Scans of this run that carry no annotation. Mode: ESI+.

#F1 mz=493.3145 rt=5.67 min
99.083; 0.07
105.071; 0.05
109.103; 0.06
123.081; 0.05
125.135; 0.05
126.058; 0.05
161.140; 0.13
162.139; 0.07
169.160; 0.07
241.110; 0.07
246.119; 0.05
302.098; 0.05
341.250; 0.06
429.315; 0.07
431.358; 0.06
433.303; 0.10
434.301; 0.06
435.276; 0.05
476.412; 0.06
491.282; 0.08
491.333; 0.08
493.315; 1.00

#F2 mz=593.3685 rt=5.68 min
83.087; 0.04
95.087; 0.10
101.059; 0.05
105.070; 0.06
109.102; 0.05
123.117; 0.04
137.095; 0.04
145.101; 0.07
173.133; 0.07
175.138; 0.04
196.106; 0.05
201.126; 0.04
243.137; 0.04
339.309; 0.06
443.762; 0.05
473.320; 0.06
533.350; 0.11
534.369; 0.04
576.400; 0.05
576.433; 0.05
591.385; 0.09
593.365; 1.00

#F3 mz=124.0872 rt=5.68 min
79.054; 0.11
124.089; 1.00

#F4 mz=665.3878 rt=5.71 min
87.046; 0.10
91.056; 0.12
93.072; 0.06
117.069; 0.06
142.077; 0.06
147.079; 0.06
147.119; 0.13
163.116; 0.10
202.173; 0.06
227.209; 0.06
270.205; 0.06
283.269; 0.14
291.216; 0.06
367.274; 0.08
398.792; 0.06
417.256; 0.06
426.304; 0.06
469.382; 0.07
485.328; 0.16
545.347; 0.08
663.413; 0.16
665.387; 1.00

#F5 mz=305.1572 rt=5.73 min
81.034; 0.06
95.049; 0.04
109.100; 0.03
124.084; 0.04
151.112; 0.08
153.009; 0.03
171.076; 0.04
191.175; 0.05
196.121; 0.04
199.164; 0.02
263.089; 0.05
267.283; 0.05
285.301; 0.23
288.095; 0.02
303.143; 0.24
303.230; 0.13
303.309; 0.05
305.157; 1.00

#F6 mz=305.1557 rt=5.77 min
87.045; 0.11
113.064; 0.13
131.078; 0.10
133.075; 0.11
144.104; 0.08
151.111; 0.07
153.004; 0.09
201.165; 0.10
261.248; 0.05
275.094; 0.14
277.213; 0.09
277.246; 0.05
285.255; 0.08
285.298; 0.06
285.987; 0.05
303.004; 0.03
303.141; 0.40
303.267; 0.06
303.307; 0.09
305.157; 1.00

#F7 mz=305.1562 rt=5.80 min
89.061; 0.08
95.085; 0.10
177.165; 0.05
186.939; 0.12
191.181; 0.06
219.182; 0.10
225.184; 0.10
227.203; 0.08
239.895; 0.14
247.203; 0.09
305.155; 1.00

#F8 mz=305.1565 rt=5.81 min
91.050; 0.06
105.072; 0.06
109.103; 0.06
117.072; 0.09
171.021; 0.04
194.197; 0.07
199.170; 0.18
241.881; 0.06
268.240; 0.07
289.278; 0.07
303.138; 0.38
305.158; 1.00

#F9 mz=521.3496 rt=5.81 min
85.103; 0.04
89.060; 0.05
103.045; 0.04
109.031; 0.04
121.104; 0.04
167.058; 0.04
199.062; 0.04
201.166; 0.04
211.177; 0.04
217.156; 0.04
227.191; 0.04
283.264; 0.30
288.225; 0.05
304.233; 0.04
311.287; 0.04
322.199; 0.04
325.256; 0.04
339.313; 0.05
413.336; 0.04
461.325; 0.06
519.372; 0.04
521.342; 1.00

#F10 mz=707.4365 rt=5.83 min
81.072; 0.13
109.100; 0.06
147.116; 0.08
159.116; 0.07
175.133; 0.07
191.156; 0.06
199.134; 0.07
283.265; 0.05
299.273; 0.05
350.215; 0.05
465.360; 0.05
467.351; 0.10
527.377; 0.11
587.386; 0.05
588.394; 0.09
589.388; 0.08
590.380; 0.05
647.423; 0.06
703.495; 0.06
704.456; 0.08
705.423; 0.13
707.438; 1.00

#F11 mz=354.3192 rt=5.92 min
75.027; 0.14
77.006; 0.13
79.021; 0.20
93.036; 0.17
95.017; 0.31
97.102; 0.19
107.054; 0.14
109.103; 0.08
117.073; 0.12
131.088; 0.35
135.084; 0.06
135.113; 0.08
147.085; 0.16
181.126; 0.09
295.290; 0.07
313.294; 0.47
331.304; 1.00
332.309; 0.23
338.341; 0.47
349.313; 0.16
352.256; 0.09
354.319; 0.13

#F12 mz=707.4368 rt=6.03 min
95.088; 0.06
117.091; 0.11
131.086; 0.04
135.117; 0.09
143.087; 0.05
149.138; 0.06
175.132; 0.09
189.166; 0.06
233.174; 0.11
292.218; 0.05
293.225; 0.06
342.246; 0.05
467.359; 0.08
468.349; 0.05
527.375; 0.07
529.384; 0.06
587.397; 0.13
647.402; 0.08
704.499; 0.06
705.335; 0.05
705.431; 0.10
707.437; 1.00

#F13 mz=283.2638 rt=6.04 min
81.068; 0.12
83.086; 0.17
85.029; 0.30
89.061; 0.17
95.085; 0.34
109.099; 0.28
111.118; 0.25
116.083; 0.14
121.105; 0.25
123.116; 0.19
139.113; 0.22
153.123; 0.12
177.117; 0.16
191.175; 0.15
225.218; 0.12
236.120; 0.15
247.245; 0.34
249.265; 0.15
265.253; 0.34
267.272; 0.15
281.248; 0.28
283.268; 1.00

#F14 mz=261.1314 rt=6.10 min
123.004; 0.05
189.162; 0.03
258.064; 0.03
259.121; 0.12
261.134; 1.00

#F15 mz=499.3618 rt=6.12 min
81.070; 0.06
97.100; 0.06
99.044; 0.06
109.103; 0.15
121.101; 0.08
126.101; 0.06
141.091; 0.10
147.115; 0.06
149.138; 0.06
151.110; 0.06
157.098; 0.09
171.014; 0.12
173.874; 0.07
187.164; 0.06
200.099; 0.08
291.241; 0.07
317.287; 0.06
319.306; 0.10
322.741; 0.08
497.237; 0.07
497.358; 0.18
499.360; 1.00

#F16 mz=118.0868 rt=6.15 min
85.945; 0.08
103.956; 0.09
118.087; 1.00

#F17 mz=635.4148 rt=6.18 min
95.086; 0.06
107.083; 0.04
130.086; 0.03
133.103; 0.04
135.121; 0.04
175.079; 0.03
207.099; 0.03
210.129; 0.04
287.082; 0.03
289.256; 0.04
311.292; 0.05
357.334; 0.03
409.099; 0.03
455.358; 0.08
515.376; 0.07
516.378; 0.08
517.354; 0.04
575.390; 0.07
632.441; 0.03
633.395; 0.03
633.436; 0.07
635.415; 1.00

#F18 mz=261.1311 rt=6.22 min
109.096; 0.06
129.017; 0.04
130.065; 0.06
131.049; 0.05
185.096; 0.04
198.186; 0.05
258.913; 0.03
259.118; 0.04
261.131; 1.00

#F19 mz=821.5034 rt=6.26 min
95.087; 0.05
115.074; 0.05
117.091; 0.07
131.087; 0.07
158.110; 0.03
169.088; 0.03
231.154; 0.03
465.276; 0.03
579.396; 0.03
581.420; 0.04
582.413; 0.06
583.428; 0.03
625.358; 0.03
641.452; 0.07
642.456; 0.06
701.460; 0.16
703.458; 0.04
761.478; 0.08
762.503; 0.03
818.541; 0.03
819.497; 0.13
821.502; 1.00

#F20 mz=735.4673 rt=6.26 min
79.055; 0.07
93.070; 0.07
109.102; 0.06
117.070; 0.07
117.092; 0.13
145.105; 0.06
147.131; 0.06
157.101; 0.07
175.130; 0.09
189.160; 0.08
437.131; 0.06
445.292; 0.06
496.387; 0.10
555.399; 0.11
556.414; 0.07
615.431; 0.10
617.411; 0.10
618.438; 0.07
675.440; 0.08
732.475; 0.08
733.483; 0.13
735.465; 1.00

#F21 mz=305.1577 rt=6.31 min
109.105; 0.09
113.061; 0.13
224.212; 0.14
269.202; 0.15
303.135; 0.18
305.158; 1.00

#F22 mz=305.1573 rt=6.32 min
113.058; 0.04
119.087; 0.05
188.086; 0.04
193.158; 0.06
200.167; 0.04
230.108; 0.03
234.885; 0.06
244.168; 0.04
250.267; 0.03
287.229; 0.05
303.106; 0.03
303.144; 0.46
305.159; 1.00

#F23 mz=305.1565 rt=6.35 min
121.102; 0.05
193.081; 0.05
194.165; 0.02
225.990; 0.03
229.126; 0.03
233.155; 0.07
261.120; 0.03
281.897; 0.09
285.240; 0.06
287.237; 0.04
303.112; 0.03
303.148; 0.07
303.316; 0.11
305.156; 1.00

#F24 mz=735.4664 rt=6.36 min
79.054; 0.05
81.069; 0.07
109.102; 0.09
115.076; 0.08
133.099; 0.09
137.109; 0.08
147.115; 0.05
166.127; 0.08
175.135; 0.07
184.074; 0.08
365.267; 0.05
496.380; 0.09
497.357; 0.06
555.403; 0.14
615.421; 0.07
617.414; 0.06
676.439; 0.07
689.423; 0.05
732.510; 0.08
733.446; 0.14
733.487; 0.09
735.467; 1.00

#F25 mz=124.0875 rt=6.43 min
77.036; 0.13
124.087; 1.00

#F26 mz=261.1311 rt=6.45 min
105.071; 0.08
106.906; 0.04
123.008; 0.11
123.114; 0.06
173.088; 0.08
200.089; 0.08
259.107; 0.07
261.131; 1.00

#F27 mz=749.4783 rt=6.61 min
87.080; 0.02
115.077; 0.03
121.104; 0.05
131.087; 0.07
159.115; 0.02
175.136; 0.03
283.263; 0.03
453.419; 0.03
456.969; 0.02
482.331; 0.02
508.386; 0.02
509.395; 0.05
510.401; 0.03
569.411; 0.09
571.428; 0.02
629.433; 0.09
630.441; 0.03
689.452; 0.07
746.514; 0.02
747.523; 1.00
747.650; 0.04
749.479; 0.89

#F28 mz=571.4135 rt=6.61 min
83.089; 0.03
84.082; 0.04
95.087; 0.07
109.099; 0.03
131.077; 0.02
133.100; 0.04
187.147; 0.03
190.131; 0.03
199.157; 0.03
231.189; 0.03
264.267; 0.04
274.255; 0.03
289.696; 0.03
313.303; 0.03
323.202; 0.03
385.273; 0.04
426.278; 0.03
437.362; 0.03
557.219; 0.03
569.404; 0.13
569.534; 0.15
571.417; 1.00

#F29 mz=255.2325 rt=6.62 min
83.050; 0.16
93.067; 0.12
105.037; 0.11
121.104; 0.13
152.082; 0.10
195.142; 0.16
214.221; 0.13
236.126; 0.08
239.144; 0.07
255.231; 1.00

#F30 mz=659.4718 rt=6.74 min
81.069; 0.04
95.087; 0.01
98.070; 0.02
121.100; 0.02
125.135; 0.02
132.090; 0.02
159.119; 0.03
185.137; 0.03
211.131; 0.02
280.104; 0.02
311.300; 0.02
312.302; 0.03
331.103; 0.02
341.301; 0.02
417.372; 0.02
483.379; 0.02
537.471; 0.03
543.398; 0.02
603.441; 0.03
657.399; 0.03
657.457; 0.04
659.469; 1.00

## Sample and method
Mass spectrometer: maXis
Method: RP C18 LC-MS/MS positive, maXis qTOF
Run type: blank
Title: AMG 500 antibiotics 09222016
